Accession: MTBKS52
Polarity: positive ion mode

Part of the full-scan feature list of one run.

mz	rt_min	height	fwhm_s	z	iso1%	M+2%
712.652	17.31	4.2e1	17	-	-	-
530.464	17.31	3.0e1	6	-	-	-
738.654	17.31	2.9e1	4	-	-	-
567.553	17.32	8.0e1	5	-	-	-
574.510	17.32	7.9e1	14	-	-	-
498.894	17.32	6.3e1	13	-	-	-
510.486	17.32	5.8e1	6	1	44	-
651.638	17.32	5.8e1	5	-	-	-
694.705	17.32	4.2e1	10	-	-	-
717.690	17.32	3.0e1	5	-	-	-
570.447	17.32	2.8e1	3	-	-	-
756.692	17.32	2.6e1	5	-	-	-
974.781	17.32	2.4e1	6	-	-	-
472.477	17.32	1.7e1	5	-	-	-
391.278	17.32	1.6e1	4	-	-	-
718.694	17.33	4.9e1	5	-	-	-
655.568	17.33	4.6e1	6	-	-	-
532.462	17.33	4.4e1	6	-	-	-
754.700	17.33	2.2e1	4	-	-	-
496.472	17.33	5.1e1	14	1	49	-
399.308	17.33	4.9e1	5	-	-	-
561.486	17.33	4.1e1	3	-	-	-
870.750	17.33	2.7e1	5	-	-	-
1074.718	17.33	1.9e1	7	-	-	-
819.768	17.33	1.7e1	6	-	-	-
909.780	17.33	1.6e1	3	-	-	-
591.552	17.34	7.7e1	4	-	-	-
678.666	17.34	7.6e1	16	-	-	-
653.664	17.34	4.6e1	5	-	-	-
528.535	17.34	3.8e1	6	-	-	-
625.521	17.34	3.2e1	3	-	-	-
686.625	17.35	6.9e1	8	-	-	-
668.610	17.35	6.4e1	7	-	-	-
575.519	17.35	5.9e1	4	-	-	-
634.866	17.35	5.8e1	4	-	-	-
639.633	17.35	4.3e1	7	-	-	-
494.460	17.35	4.1e1	4	-	-	-
555.554	17.35	4.0e1	7	-	-	-
480.439	17.35	2.9e1	10	-	-	-
339.340	17.35	2.8e1	5	-	-	-
103.951	17.35	2.0e1	4	-	-	-
664.656	17.36	8.7e1	6	-	-	-
672.624	17.36	7.7e1	4	-	-	-
628.561	17.36	7.4e1	9	-	-	-
563.515	17.36	6.3e1	28	-	-	-
565.526	17.36	5.9e1	4	-	-	-
441.301	17.36	4.3e1	3	-	-	-
683.591	17.36	3.7e1	3	-	-	-
621.587	17.37	8.5e1	5	-	-	-
631.579	17.37	7.3e1	12	-	-	-
656.585	17.37	7.2e1	11	-	-	-
702.662	17.37	7.0e1	9	-	-	-
677.633	17.37	6.2e1	4	-	-	-
643.576	17.37	6.0e1	10	-	-	-
597.583	17.37	5.8e1	9	-	-	-
682.594	17.37	4.2e1	7	-	-	-
518.455	17.37	3.7e1	6	-	-	-
701.641	17.37	3.6e1	5	-	-	-
754.709	17.37	3.1e1	5	-	-	-
478.416	17.37	2.4e1	7	-	-	-
495.455	17.37	2.2e1	5	-	-	-
136.019	17.37	1.7e1	3	-	-	-
600.533	17.38	6.4e1	7	-	-	-
546.476	17.38	6.2e1	5	-	-	-
615.532	17.38	5.9e1	3	-	-	-
570.560	17.38	4.2e1	4	-	-	-
756.706	17.38	3.1e1	5	-	-	-
470.461	17.38	2.3e1	3	-	-	-
686.198	17.38	2.3e1	5	-	-	-
588.532	17.39	8.8e1	10	-	-	-
591.542	17.39	7.4e1	15	-	-	-
661.629	17.39	6.6e1	4	-	-	-
770.811	17.39	6.2e1	5	-	-	-
586.514	17.39	5.6e1	17	-	-	-
572.510	17.39	5.2e1	3	-	-	-
613.528	17.39	3.7e1	3	-	-	-
673.867	17.39	3.0e1	5	-	-	-
490.428	17.39	2.5e1	4	-	-	-
524.498	17.39	8.3e1	19	-	-	-
671.596	17.39	5.6e1	10	-	-	-
669.588	17.39	4.0e1	4	-	-	-
447.891	17.39	2.8e1	6	-	-	-
143.064	17.39	1.9e1	10	-	-	-
567.547	17.40	8.2e1	10	-	-	-
704.672	17.40	6.6e1	8	-	-	-
413.256	17.40	5.7e1	10	-	-	-
584.598	17.40	4.9e1	8	-	-	-
802.779	17.40	3.8e1	4	-	-	-
605.884	17.40	2.9e1	5	-	-	-
698.206	17.40	2.8e1	7	-	-	-
265.953	17.41	8.3e1	4	-	-	-
566.874	17.41	7.3e1	16	-	-	-
659.597	17.41	6.7e1	4	-	-	-
533.458	17.41	3.8e1	6	-	-	-
736.652	17.41	3.8e1	6	-	-	-
515.879	17.41	2.0e1	8	-	-	-
522.488	17.42	7.2e1	19	-	-	-
673.617	17.42	5.4e1	6	-	-	-
508.481	17.42	4.5e1	3	-	-	-
598.618	17.42	4.1e1	3	-	-	-
683.594	17.42	3.0e1	3	-	-	-
326.880	17.42	2.2e1	4	-	-	-
668.627	17.43	5.7e1	4	-	-	-
339.343	17.43	1.7e1	4	-	-	-
406.322	17.44	4.2e1	4	-	-	-
733.725	17.44	3.0e1	7	-	-	-
548.499	17.44	7.9e1	9	-	-	-
498.887	17.44	6.4e1	15	-	-	-
546.488	17.44	6.4e1	4	-	-	-
146.980	17.44	3.4e1	7	-	-	-
690.667	17.45	7.5e1	3	-	-	-
549.503	17.45	6.7e1	12	-	-	-
631.583	17.45	6.6e1	6	-	-	-
520.469	17.45	5.9e1	13	-	-	-
687.622	17.45	4.5e1	5	-	-	-
494.453	17.45	3.7e1	5	-	-	-
507.447	17.45	2.7e1	2	-	-	-
974.784	17.45	2.5e1	4	-	-	-
530.828	17.45	2.2e1	3	-	-	-
642.577	17.46	6.6e1	7	-	-	-
706.692	17.46	6.1e1	4	-	-	-
496.468	17.46	5.2e1	3	-	-	-
549.488	17.46	5.0e1	6	-	-	-
339.329	17.46	1.6e1	5	-	-	-
633.594	17.47	7.6e1	14	-	-	-
663.628	17.47	6.7e1	14	-	-	-
539.519	17.47	6.0e1	10	-	-	-
498.493	17.47	5.5e1	5	-	-	-
601.524	17.47	5.2e1	5	-	-	-
157.077	17.47	5.0e1	9	-	-	-
523.486	17.47	4.3e1	15	-	-	-
977.754	17.47	2.3e1	5	-	-	-
407.324	17.47	1.5e1	3	-	-	-
595.568	17.48	8.8e1	6	-	-	-
645.596	17.48	6.9e1	4	-	-	-
589.531	17.48	6.3e1	5	-	-	-
584.588	17.48	4.8e1	4	-	-	-
487.353	17.48	3.3e1	10	-	-	-
447.899	17.48	2.6e1	5	-	-	-
749.742	17.48	2.0e1	4	-	-	-
553.534	17.49	7.2e1	12	-	-	-
603.538	17.49	6.9e1	9	-	-	-
115.083	17.49	6.5e1	33	-	-	-
583.571	17.49	5.5e1	3	-	-	-
671.605	17.49	5.5e1	3	-	-	-
545.460	17.49	3.8e1	9	-	-	-
709.670	17.49	3.7e1	4	-	-	-
570.473	17.49	3.6e1	6	-	-	-
521.468	17.49	3.5e1	17	-	-	-
615.533	17.50	6.4e1	6	-	-	-
734.745	17.50	6.1e1	8	-	-	-
675.630	17.50	5.8e1	9	-	-	-
629.559	17.50	5.7e1	8	-	-	-
721.578	17.50	5.1e1	5	-	-	-
542.543	17.50	3.8e1	9	-	-	-
748.710	17.50	3.5e1	4	-	-	-
619.436	17.50	2.8e1	4	-	-	-
548.499	17.50	7.8e1	10	-	-	-
560.498	17.50	6.8e1	19	-	-	-
601.512	17.50	6.2e1	6	-	-	-
508.468	17.50	4.9e1	3	-	-	-
559.480	17.50	4.8e1	6	-	-	-
691.665	17.50	4.5e1	9	-	-	-
547.476	17.50	4.2e1	4	-	-	-
469.919	17.50	3.6e1	5	-	-	-
500.500	17.50	2.8e1	4	-	-	-
505.437	17.50	2.3e1	8	-	-	-
490.422	17.50	2.1e1	3	-	-	-
855.811	17.50	1.6e1	3	-	-	-
637.611	17.51	7.3e1	6	-	-	-
628.562	17.51	7.1e1	3	-	-	-
716.662	17.51	6.2e1	5	-	-	-
611.609	17.51	5.9e1	4	-	-	-
569.563	17.51	5.3e1	16	-	-	-
687.638	17.51	5.0e1	13	-	-	-
714.656	17.51	5.0e1	10	1	55	-
730.693	17.51	4.5e1	6	-	-	-
464.417	17.51	2.3e1	6	-	-	-
583.482	17.51	2.0e1	4	-	-	-
1178.732	17.51	1.4e1	5	-	-	-
503.419	17.51	1.4e1	5	-	-	-
656.595	17.52	7.3e1	10	-	-	-
265.954	17.52	7.3e1	9	-	-	-
649.632	17.52	6.8e1	5	-	-	-
551.514	17.52	5.7e1	4	-	-	-
520.474	17.52	5.2e1	10	-	-	-
496.472	17.52	5.2e1	3	-	-	-
572.504	17.52	5.1e1	7	-	-	-
838.815	17.52	4.7e1	12	-	-	-
764.494	17.52	2.5e1	8	-	-	-
443.317	17.52	2.4e1	7	-	-	-
688.649	17.53	7.6e1	7	1	59	-
614.547	17.53	7.0e1	30	-	-	-
684.615	17.53	5.8e1	15	-	-	-
535.479	17.53	5.1e1	6	-	-	-
627.550	17.53	4.8e1	7	-	-	-
401.925	17.53	3.5e1	4	-	-	-
450.392	17.53	2.2e1	3	-	-	-
136.015	17.53	1.7e1	8	-	-	-
565.524	17.54	6.7e1	5	-	-	-
